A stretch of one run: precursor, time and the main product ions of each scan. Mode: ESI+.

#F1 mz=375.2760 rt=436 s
mass_to_charge = [362.3050, 307.2386, 306.2296, 305.2335, 305.2164, 293.2322, 292.2151, 291.2100, 277.1917, 263.1797, 254.2044, 253.1933, 252.1863, 251.1766, 250.1715, 249.1639, 237.1665, 235.1418, 225.1583, 223.1502, 221.1342, 211.1387, 209.1336, 197.1300, 195.1122, 183.1151, 157.0987, 69.0682];
rel_int = [6, 6, 15, 7, 8, 12, 7, 14, 8, 9, 8, 13, 37, 100, 67, 86, 6, 12, 8, 14, 16, 16, 19, 18, 19, 13, 20, 7];

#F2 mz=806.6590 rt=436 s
mass_to_charge = [749.5045, 748.4963, 747.4924, 625.5030, 624.4996, 623.4988, 622.4850, 602.5258, 602.5034, 601.5141, 511.3757, 252.1779, 146.9902, 146.9792];
rel_int = [7, 31, 72, 11, 45, 100, 5, 6, 4, 23, 5, 5, 6, 8];

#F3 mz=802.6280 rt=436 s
mass_to_charge = [772.3862, 747.4830, 745.4731, 744.4710, 743.4590, 741.3593, 623.4981, 622.5181, 622.4799, 621.4810, 620.4749, 619.4686, 599.4883, 597.4870, 521.3522, 501.4546, 427.0908, 408.1487, 275.1970, 264.2538, 255.0982, 211.0464, 185.0763, 184.0737, 153.0522, 146.9831, 125.0001, 86.0964];
rel_int = [6, 5, 26, 45, 82, 5, 5, 6, 10, 63, 56, 100, 8, 5, 7, 5, 7, 5, 5, 7, 7, 6, 8, 33, 5, 7, 5, 9];

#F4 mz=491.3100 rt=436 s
mass_to_charge = [491.3127, 458.2995, 454.3276, 454.1011, 453.3188, 453.2970, 453.2569, 452.3139, 452.2766, 451.3188, 451.2679, 450.3110, 450.1930, 449.3068, 446.2914, 432.3224, 432.2947, 431.2923, 423.0706, 419.3292, 390.3372, 369.1497, 271.1893, 248.1532, 233.1915, 127.1109, 95.0812, 67.0556];
rel_int = [100, 2, 3, 2, 4, 7, 2, 7, 4, 23, 3, 8, 3, 19, 2, 2, 11, 31, 4, 2, 3, 2, 2, 2, 2, 4, 3, 5];

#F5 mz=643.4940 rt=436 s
mass_to_charge = [628.3326, 627.4463, 614.2944, 612.4064, 611.4319, 611.3848, 604.3203, 604.2642, 601.3600, 599.4202, 579.3663, 566.3151, 474.3403, 448.3388, 390.2674, 368.2539, 367.2504, 365.2237, 352.2542, 351.2522, 350.1947, 345.2619, 298.2733, 293.2094, 250.0791, 249.0918, 248.1046, 248.0871];
rel_int = [5, 8, 8, 7, 11, 27, 6, 6, 6, 15, 27, 6, 8, 5, 14, 8, 10, 23, 8, 100, 12, 7, 6, 8, 7, 20, 53, 31];

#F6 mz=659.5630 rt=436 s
mass_to_charge = [651.4676, 621.3683, 613.4227, 607.4037, 605.3841, 595.4334, 582.2941, 531.2545, 512.3704, 479.3448, 406.3053, 344.2613, 337.2405, 312.2544, 312.1859, 283.1410, 270.0685, 266.1425, 265.1148, 249.0950, 248.0942, 246.2423, 213.0932, 204.0924, 193.0499, 135.0432, 103.0376, 55.0538];
rel_int = [31, 53, 40, 31, 33, 42, 54, 32, 37, 30, 50, 50, 100, 36, 32, 30, 39, 39, 80, 59, 36, 72, 32, 41, 30, 34, 83, 27];

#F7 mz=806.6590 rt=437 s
mass_to_charge = [749.4943, 748.5042, 747.4930, 624.5044, 623.5300, 623.4995, 603.5215, 601.5198, 210.0927];
rel_int = [8, 22, 76, 61, 22, 100, 6, 16, 8];

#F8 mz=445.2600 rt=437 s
mass_to_charge = [428.3190, 427.3289, 427.2774, 421.2454, 408.3008, 407.2925, 400.2840, 393.2407, 379.2205, 361.2213, 349.1944, 337.1845, 335.2550, 325.1815, 325.1640, 309.2200, 309.1992, 305.0193, 296.7921, 285.1407, 283.1651, 255.1344, 231.0261, 229.1152, 223.0703, 177.1257, 143.0932, 125.1307];
rel_int = [17, 57, 22, 32, 20, 41, 20, 16, 27, 20, 16, 33, 94, 100, 17, 25, 21, 18, 16, 18, 22, 34, 33, 20, 25, 31, 24, 34];

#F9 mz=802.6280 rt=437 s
mass_to_charge = [802.6170, 747.4896, 745.4702, 744.4713, 744.4354, 743.4610, 623.5037, 622.4961, 621.5087, 621.4767, 620.5178, 620.4830, 620.4550, 619.4651, 600.4985, 598.5048, 597.5067, 597.4791, 525.3188, 317.2483, 295.2180, 284.2698, 283.2590, 184.0745, 146.9848, 86.0914];
rel_int = [5, 6, 14, 10, 9, 26, 8, 7, 6, 14, 4, 29, 15, 100, 4, 6, 10, 12, 4, 7, 6, 5, 7, 15, 10, 6];

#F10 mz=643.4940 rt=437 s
mass_to_charge = [623.3373, 611.4103, 395.3315, 367.2423, 365.2230, 352.2524, 351.2513, 315.1881, 249.0964, 248.0916, 206.0482];
rel_int = [8, 6, 4, 11, 8, 10, 40, 7, 32, 100, 6];

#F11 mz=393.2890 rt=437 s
mass_to_charge = [377.3160, 376.3212, 376.3004, 375.3001, 365.2874, 355.2146, 349.2950, 309.2259, 305.2278, 291.2071, 289.1801, 283.1982, 269.1933, 268.1791, 252.1422, 240.1810, 240.1474, 227.1366, 225.1702, 221.1309, 217.1881, 209.1259, 175.1104, 173.1043, 172.0878, 157.1043, 121.1024, 69.0681];
rel_int = [42, 29, 45, 100, 72, 30, 26, 38, 49, 35, 46, 36, 40, 85, 36, 26, 30, 27, 58, 25, 61, 29, 33, 44, 82, 32, 26, 50];

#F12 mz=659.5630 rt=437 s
mass_to_charge = [645.3533, 630.4078, 629.3911, 620.4075, 615.4228, 608.3226, 597.3764, 585.3328, 548.4387, 537.2549, 533.3535, 528.3796, 526.3541, 486.3429, 475.2968, 380.2128, 375.3014, 372.3244, 344.2592, 339.2764, 338.2398, 337.2254, 303.1944, 284.1267, 250.1627, 239.1272, 223.0878, 117.0312];
rel_int = [38, 39, 99, 39, 39, 39, 35, 28, 28, 100, 30, 36, 34, 34, 31, 34, 45, 35, 42, 28, 31, 50, 31, 28, 61, 64, 45, 69];

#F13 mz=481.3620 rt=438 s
mass_to_charge = [481.3603, 468.3046, 465.3033, 463.3401, 463.3218, 463.2801, 451.2839, 442.7209, 442.1180, 441.2821, 440.3194, 439.3035, 423.3187, 414.2950, 407.3322, 386.2314, 385.2183, 367.1407, 356.1819, 333.1790, 281.2442, 281.1935, 255.1639, 227.1266, 217.0853, 190.0956, 170.0702, 165.1157];
rel_int = [100, 7, 12, 4, 6, 6, 5, 4, 5, 11, 9, 11, 7, 4, 5, 22, 9, 4, 5, 5, 5, 4, 5, 6, 4, 5, 11, 5];

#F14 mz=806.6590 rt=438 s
mass_to_charge = [749.5073, 748.4973, 747.4947, 625.5066, 624.5025, 623.4999, 622.5038, 601.5175, 146.9821];
rel_int = [6, 24, 71, 10, 33, 100, 4, 10, 8];

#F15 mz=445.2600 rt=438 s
mass_to_charge = [431.2820, 429.2471, 421.2619, 407.2948, 402.1189, 390.9112, 388.1937, 353.2669, 352.3066, 336.2579, 335.2583, 322.1853, 299.1125, 295.1710, 293.1595, 282.1655, 257.1436, 256.1746, 241.1485, 233.1292, 220.1034, 209.1307, 206.1653, 203.0652, 199.1081, 177.1655, 169.1048, 162.1005];
rel_int = [28, 24, 24, 40, 34, 46, 25, 29, 28, 44, 100, 31, 40, 40, 35, 25, 37, 28, 28, 24, 29, 31, 26, 29, 40, 54, 21, 31];

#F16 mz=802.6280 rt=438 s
mass_to_charge = [747.4671, 746.4703, 745.4742, 744.4626, 743.5997, 743.4563, 623.5149, 623.4888, 622.4814, 621.4875, 620.4730, 620.4387, 619.4671, 598.4974, 597.4849, 184.0720];
rel_int = [6, 6, 18, 21, 5, 51, 12, 4, 5, 41, 36, 8, 100, 5, 12, 6];

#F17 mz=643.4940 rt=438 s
mass_to_charge = [611.4089, 583.3419, 351.2526, 351.2373, 249.0968, 248.0910];
rel_int = [5, 4, 17, 6, 22, 100];

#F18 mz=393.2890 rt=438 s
mass_to_charge = [379.3369, 379.2970, 377.3217, 376.3108, 375.7281, 375.3133, 335.2714, 303.2587, 293.2256, 271.2526, 268.1761, 267.1421, 265.1967, 237.1665, 235.1459, 223.1512, 217.1817, 215.1854, 213.1568, 211.1425, 195.1219, 189.0836, 187.1097, 175.1153, 171.1191, 149.1297, 107.0900, 69.0654];
rel_int = [25, 25, 39, 64, 25, 93, 34, 24, 52, 28, 36, 44, 85, 26, 30, 28, 21, 22, 22, 100, 48, 60, 26, 27, 34, 22, 27, 26];

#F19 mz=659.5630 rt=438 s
mass_to_charge = [645.3583, 641.4704, 632.3372, 630.3884, 629.5193, 629.3913, 618.4272, 533.3331, 526.3576, 526.3364, 498.3600, 447.2917, 394.3283, 394.3047, 387.2369, 378.3162, 378.2306, 376.3136, 375.3077, 356.2079, 344.2579, 270.1956, 252.1830, 250.1764, 248.0857, 237.1712, 235.1487, 196.1154];
rel_int = [42, 16, 34, 19, 23, 100, 17, 14, 52, 24, 18, 23, 32, 16, 44, 21, 15, 42, 36, 22, 39, 41, 16, 24, 18, 24, 19, 22];

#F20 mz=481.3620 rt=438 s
mass_to_charge = [481.3681, 468.2982, 467.3921, 467.3299, 466.3364, 465.4399, 464.3478, 463.3315, 444.1213, 443.2402, 442.2918, 439.2654, 404.3001, 393.2988, 385.2345, 376.3198, 373.2190, 366.2564, 355.2381, 355.2181, 339.2866, 339.2555, 279.1780, 267.1882, 265.2555, 218.1435, 218.0811, 105.0668];
rel_int = [100, 8, 7, 8, 8, 6, 19, 6, 7, 5, 8, 7, 5, 7, 4, 7, 6, 5, 7, 26, 18, 5, 4, 6, 4, 5, 7, 4];

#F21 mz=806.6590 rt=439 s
mass_to_charge = [749.4948, 748.4937, 747.4920, 625.5063, 624.5027, 623.5001, 602.5267, 601.5206, 146.9816];
rel_int = [6, 28, 53, 8, 28, 100, 6, 20, 6];

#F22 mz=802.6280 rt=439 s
mass_to_charge = [802.6252, 747.4692, 745.4907, 745.4545, 744.4650, 743.4619, 623.4994, 622.4849, 621.4843, 620.4731, 620.4444, 619.4664, 598.4874, 597.4919, 597.4689, 465.2364, 184.0735];
rel_int = [6, 9, 8, 8, 22, 71, 7, 12, 29, 53, 8, 100, 6, 9, 4, 6, 10];

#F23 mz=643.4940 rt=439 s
mass_to_charge = [628.6248, 628.4656, 627.5086, 627.4648, 627.3730, 614.4057, 614.3606, 614.1409, 613.4492, 613.3976, 611.4283, 605.3986, 566.3824, 425.2925, 377.3177, 367.2466, 351.2529, 337.2384, 315.2323, 268.0732, 249.0942, 248.0926];
rel_int = [5, 13, 7, 22, 5, 4, 4, 7, 9, 5, 8, 7, 6, 5, 7, 27, 60, 5, 6, 4, 21, 100];

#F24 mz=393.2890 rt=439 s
mass_to_charge = [376.3164, 375.3467, 375.3119, 375.2958, 351.2975, 323.2407, 309.2284, 291.2152, 285.2204, 281.2194, 281.1830, 271.2061, 270.1877, 269.2275, 269.1888, 267.1785, 251.1802, 251.1642, 249.1597, 236.1521, 223.1499, 195.1122, 185.1337, 173.1306, 133.1017, 119.0841, 109.1002, 107.0868];
rel_int = [29, 15, 48, 100, 14, 68, 36, 31, 13, 28, 19, 13, 22, 13, 21, 50, 27, 89, 15, 16, 15, 15, 20, 21, 16, 14, 13, 18];

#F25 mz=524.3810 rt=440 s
mass_to_charge = [524.3773, 485.3083, 484.3169, 483.4071, 483.3125, 482.3283, 465.3096, 465.2895, 463.2831, 452.8295, 412.3204, 411.3259, 394.3250, 394.3050, 393.3130, 323.2338, 287.1978, 269.1853, 258.2317, 257.2215, 251.1812, 243.2107, 241.1986, 215.1842, 187.1512, 173.1300, 159.1176, 147.1158];
rel_int = [31, 15, 51, 10, 100, 16, 11, 27, 18, 9, 35, 71, 20, 10, 66, 17, 49, 14, 17, 10, 12, 13, 11, 14, 20, 9, 12, 11];

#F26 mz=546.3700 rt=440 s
mass_to_charge = [532.3754, 530.4210, 527.3336, 509.3256, 508.3476, 508.3066, 508.2801, 507.3056, 507.2797, 505.3279, 498.3341, 491.3065, 489.3047, 489.2793, 471.2782, 463.2735, 449.3011, 406.2993, 392.3062, 337.2719, 285.1383, 277.2682, 276.2829, 276.2666, 269.0849, 177.1619, 163.1548, 81.0726];
rel_int = [23, 6, 9, 46, 26, 32, 15, 100, 20, 24, 11, 6, 10, 6, 16, 10, 18, 7, 6, 9, 16, 10, 8, 40, 6, 7, 8, 7];

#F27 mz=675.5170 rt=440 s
mass_to_charge = [633.3306];
rel_int = [100];

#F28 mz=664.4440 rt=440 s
mass_to_charge = [664.4343, 662.4949, 271.0846, 270.0722];
rel_int = [11, 7, 9, 100];

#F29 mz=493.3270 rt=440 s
mass_to_charge = [493.3283, 468.3218, 455.3048, 454.3015, 453.3026, 453.2852, 452.3152, 451.3173, 451.2921, 451.2266, 432.2410, 368.2898, 355.2192];
rel_int = [100, 1, 1, 2, 7, 4, 2, 3, 1, 1, 1, 1, 2];

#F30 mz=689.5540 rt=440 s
mass_to_charge = [687.4843, 672.4000, 649.4794, 649.3660, 627.3693, 496.4143, 411.2749, 410.2627, 409.2607, 409.2433, 375.2504, 353.2244, 339.2424, 338.2438, 337.2369, 297.0329, 268.1148, 248.0962, 136.0616, 136.0497];
rel_int = [23, 19, 34, 23, 25, 19, 18, 49, 91, 24, 18, 86, 18, 40, 100, 41, 22, 18, 49, 20];

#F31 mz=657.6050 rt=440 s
mass_to_charge = [626.3696, 618.3447, 617.7191, 617.3236, 597.4564, 597.4352, 582.4057, 554.4451, 533.4404, 498.3390, 431.2890, 394.3292, 394.3085, 393.3150, 378.2666, 377.3047, 376.3029, 375.3181, 375.3034, 305.2149, 269.1958, 251.1783, 250.1756, 249.1656, 234.0688, 155.0919, 81.0719, 67.0554];
rel_int = [15, 5, 7, 12, 10, 8, 9, 6, 7, 18, 6, 5, 12, 82, 6, 11, 53, 28, 100, 6, 6, 26, 9, 7, 10, 10, 7, 6];

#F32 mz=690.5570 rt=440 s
mass_to_charge = [659.4021, 658.3679, 639.3644, 630.3970, 570.0496, 411.3174, 411.2709, 409.2597, 392.2975, 386.3089, 354.2332, 353.3318, 353.2307, 338.2351, 337.2456, 337.2285, 247.1501, 209.1070, 199.0955, 162.0513];
rel_int = [8, 8, 9, 9, 10, 13, 11, 100, 12, 10, 16, 13, 69, 13, 32, 73, 26, 9, 26, 15];

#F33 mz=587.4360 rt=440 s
mass_to_charge = [546.3571, 152.0302];
rel_int = [100, 67];

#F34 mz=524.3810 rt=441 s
mass_to_charge = [484.3108, 483.3077, 482.2996, 477.3172, 466.2975, 465.2989, 411.3208, 394.3139, 393.3134, 287.2079, 287.1904, 285.2274, 269.1828, 189.1277, 173.1420, 161.0977, 145.0967];
rel_int = [34, 100, 4, 4, 10, 21, 27, 6, 8, 4, 4, 5, 5, 4, 5, 5, 10];

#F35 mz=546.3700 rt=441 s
mass_to_charge = [544.3903, 530.5086, 509.3289, 508.3078, 507.4699, 507.3491, 507.3098, 506.3329, 504.3123, 490.2892, 489.2871, 475.2780, 474.2912, 449.3025, 429.2697, 407.2566, 392.3054, 364.1630, 347.1576, 286.1238, 276.2666, 271.0882, 259.2549, 209.2091, 176.0673, 149.1246, 108.0793, 68.0506];
rel_int = [7, 6, 10, 31, 12, 6, 100, 7, 9, 8, 49, 25, 6, 14, 13, 7, 9, 7, 6, 8, 81, 8, 7, 10, 6, 7, 7, 13];

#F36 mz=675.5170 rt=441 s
mass_to_charge = [673.5912, 661.2424, 659.4496, 659.3758, 658.3710, 657.3975, 631.3760, 615.4756, 599.4708, 571.3621, 542.3174, 540.1781, 486.3086, 457.3309, 444.3221, 431.2399, 393.3093, 377.2980, 361.2209, 282.0953, 271.1578, 269.1855, 256.1222, 247.1906, 194.0801, 160.1130, 156.0908, 101.0543];
rel_int = [53, 53, 62, 69, 69, 42, 86, 40, 41, 41, 66, 42, 48, 41, 72, 48, 100, 44, 58, 47, 52, 61, 64, 77, 62, 55, 34, 39];

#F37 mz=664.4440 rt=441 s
mass_to_charge = [650.7889, 634.1769, 624.3699, 594.1379, 578.4176, 551.3298, 532.2626, 442.2064, 431.2878, 421.3189, 388.2350, 388.2137, 387.1646, 376.2976, 375.3005, 359.3176, 358.3161, 352.2452, 337.2791, 310.1901, 291.1384, 270.0704, 262.2260, 250.0653, 247.2432, 243.1718, 196.0965, 125.1018];
rel_int = [7, 12, 13, 7, 23, 9, 7, 26, 11, 14, 21, 12, 9, 8, 7, 8, 19, 8, 8, 7, 6, 100, 7, 6, 7, 7, 8, 8];

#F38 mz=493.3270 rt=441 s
mass_to_charge = [493.3268, 490.8690, 467.2599, 460.3395, 454.2979, 453.3304, 453.2945, 452.3246, 452.2762, 451.3427, 451.3016, 448.3213, 419.2371, 409.2949, 363.2896, 356.2125, 355.2167, 351.2397, 323.1425, 284.2648, 283.2621, 261.2206, 257.2135, 236.2344, 236.1452, 163.0735, 86.0986, 86.0912];
rel_int = [100, 2, 1, 1, 4, 2, 14, 3, 1, 1, 6, 1, 1, 1, 1, 3, 8, 1, 1, 2, 10, 1, 1, 1, 1, 1, 2, 1];

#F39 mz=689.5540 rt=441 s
mass_to_charge = [640.3926, 627.3835, 411.3267, 409.2574, 395.2758, 380.2404, 375.4286, 356.1353, 353.2408, 353.2234, 339.2437, 338.2422, 338.2266, 337.2350, 298.0487, 297.0348, 281.2114, 268.1094, 247.1317, 200.1029, 195.1172];
rel_int = [12, 11, 15, 36, 11, 12, 15, 9, 19, 22, 10, 16, 11, 100, 17, 11, 10, 19, 27, 20, 9];

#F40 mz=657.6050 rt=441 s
mass_to_charge = [642.4670, 640.4073, 640.3558, 627.4030, 626.4006, 618.3643, 597.4695, 596.4499, 591.3544, 588.4041, 544.3499, 498.3447, 483.3357, 450.3205, 447.2961, 416.1102, 412.3296, 383.2233, 378.2571, 375.2958, 353.2256, 320.2331, 319.2250, 280.2551, 264.1012, 256.1640, 251.1832, 142.0579];
rel_int = [41, 31, 22, 26, 25, 19, 24, 19, 38, 17, 27, 21, 63, 56, 16, 16, 32, 32, 25, 28, 26, 20, 100, 25, 17, 17, 25, 18];

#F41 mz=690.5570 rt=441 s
mass_to_charge = [690.5618, 676.3481, 673.4282, 659.3722, 634.8920, 540.3718, 411.2728, 409.2549, 393.2549, 376.3060, 353.2327, 337.4019, 337.2389, 337.2227, 301.0733, 298.0703, 297.0381, 277.2109, 265.0885, 260.1606, 249.1664, 248.0485, 208.0984, 199.1516, 149.0979, 149.0307, 121.8721, 93.0722];
rel_int = [35, 14, 10, 10, 16, 11, 14, 29, 15, 39, 27, 10, 100, 29, 10, 17, 27, 10, 13, 16, 24, 14, 19, 11, 15, 15, 49, 9];

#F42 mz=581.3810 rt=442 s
mass_to_charge = [541.3449, 539.3397, 477.3335, 447.3200, 369.2016, 300.2851, 284.2650, 283.2619, 260.0920];
rel_int = [8, 9, 10, 6, 6, 7, 18, 100, 8];

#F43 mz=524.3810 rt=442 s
mass_to_charge = [524.3850, 510.2949, 494.3225, 494.2672, 493.3114, 493.2731, 486.2742, 485.3271, 485.2762, 485.1012, 484.3001, 483.3227, 483.2979, 482.2945, 477.3383, 477.3076, 465.2849, 464.3350, 464.3095, 436.8225, 432.2938, 420.1390, 401.1570, 285.2611, 283.2616, 273.0988, 269.2249, 202.1719];
rel_int = [12, 10, 10, 17, 11, 13, 8, 17, 11, 9, 31, 43, 100, 87, 13, 30, 16, 9, 17, 7, 16, 7, 15, 17, 11, 9, 8, 8];

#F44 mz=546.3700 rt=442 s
mass_to_charge = [546.3684, 527.3250, 509.3206, 509.2798, 509.1914, 508.5381, 508.3481, 508.3260, 508.2974, 507.3093, 507.2540, 506.3204, 489.3087, 477.2964, 475.2743, 433.3097, 349.2160, 345.1744, 340.3211, 337.2822, 277.2687, 276.2723, 276.2556, 232.0574, 121.0602, 105.0668, 95.0867, 93.0661];
rel_int = [34, 7, 37, 10, 6, 12, 10, 32, 27, 100, 7, 33, 17, 17, 9, 18, 6, 8, 8, 12, 15, 76, 10, 5, 7, 7, 20, 6];

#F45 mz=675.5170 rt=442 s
mass_to_charge = [673.5811, 673.3850, 658.4592, 650.2548, 644.2955, 637.3285, 636.4576, 635.3109, 613.4478, 599.3494, 577.6331, 542.3736, 480.3294, 440.2582, 431.1316, 414.3603, 399.6990, 399.3854, 399.2774, 398.2974, 384.2058, 370.3036, 331.0792, 299.3277, 296.0573, 283.2643, 270.0783, 93.0711];
rel_int = [100, 18, 29, 13, 15, 21, 15, 17, 15, 16, 22, 17, 18, 17, 14, 15, 38, 19, 78, 15, 63, 13, 25, 15, 17, 48, 24, 26];

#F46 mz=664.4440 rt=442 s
mass_to_charge = [664.4367, 649.3978, 647.4457, 645.4041, 626.3646, 623.4036, 613.3644, 607.3911, 551.3237, 550.1057, 542.2307, 498.3037, 496.2726, 431.2868, 388.2234, 382.2714, 378.3313, 377.3135, 372.3372, 359.2956, 358.3103, 337.2847, 333.1869, 280.2579, 272.0829, 271.0818, 270.0718, 250.0731];
rel_int = [100, 12, 35, 44, 15, 14, 15, 19, 13, 27, 20, 16, 18, 31, 18, 18, 14, 21, 20, 16, 27, 12, 14, 13, 18, 32, 61, 14];

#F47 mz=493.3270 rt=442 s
mass_to_charge = [493.3245, 455.3098, 454.2967, 453.2952, 453.2747, 452.3076, 451.3506, 451.3142, 450.3022, 446.3297, 435.3018, 412.1936, 364.1012, 355.2245, 350.2913, 285.1837, 284.2639, 283.2636];
rel_int = [100, 3, 10, 37, 10, 5, 2, 46, 2, 3, 4, 6, 6, 5, 4, 3, 7, 24];

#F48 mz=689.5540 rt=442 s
mass_to_charge = [676.4375, 675.9544, 661.4787, 661.4243, 659.4084, 648.4623, 647.4392, 627.3610, 578.3886, 553.1805, 550.4888, 540.3668, 537.3455, 455.3157, 409.2553, 375.3010, 362.3237, 339.2408, 337.2397, 337.2231, 329.1868, 319.2379, 297.0354, 294.0802, 268.0966, 266.0870, 261.2174, 165.0425];
rel_int = [10, 16, 46, 13, 62, 22, 10, 12, 15, 12, 10, 11, 12, 21, 28, 14, 17, 11, 100, 57, 9, 15, 55, 23, 16, 9, 14, 11];

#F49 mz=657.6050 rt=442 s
mass_to_charge = [629.3784, 626.5557, 626.4889, 616.4214, 597.4658, 597.4320, 596.4349, 595.5817, 595.3740, 594.3954, 593.5506, 529.3738, 480.3651, 439.3892, 412.3082, 401.2293, 381.2819, 380.2273, 378.2595, 363.2623, 351.2273, 281.1529, 281.1213, 252.1806, 251.1754, 196.1281, 191.1730, 165.1228];
rel_int = [48, 28, 48, 33, 57, 100, 68, 31, 42, 26, 43, 47, 34, 38, 44, 31, 33, 35, 48, 72, 55, 32, 35, 26, 28, 66, 33, 76];

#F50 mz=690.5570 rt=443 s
mass_to_charge = [690.5636, 660.3893, 659.3998, 650.4756, 633.3905, 575.3776, 572.3707, 550.3449, 487.2693, 473.2427, 471.3976, 413.2919, 395.2739, 373.2829, 352.2146, 339.2545, 338.2292, 337.2473, 337.2287, 297.0348, 283.0216, 279.1754, 268.1053, 266.0771, 262.2555, 232.0629, 136.0623, 86.0999];
rel_int = [68, 46, 61, 24, 17, 22, 17, 17, 21, 17, 31, 16, 24, 18, 18, 30, 34, 35, 100, 58, 48, 19, 34, 56, 45, 23, 28, 31];

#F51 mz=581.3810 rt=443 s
mass_to_charge = [581.3896, 566.3245, 543.3176, 542.3346, 541.3483, 540.3729, 540.3343, 540.2632, 483.3079, 478.3232, 477.3394, 475.3107, 445.2998, 430.2442, 415.2611, 413.2886, 349.1824, 348.1963, 348.1838, 348.1652, 300.2843, 283.2742, 283.2564, 275.1979, 200.1644, 184.1685, 177.1140, 170.1577];
rel_int = [100, 16, 17, 16, 69, 25, 37, 35, 20, 16, 53, 37, 20, 22, 16, 31, 29, 18, 47, 38, 49, 98, 77, 18, 19, 60, 37, 19];

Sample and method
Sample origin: Lecanicillium psalliotae
Acquired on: Xevo TQ MS
Run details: medium: oats; strain: H35
Data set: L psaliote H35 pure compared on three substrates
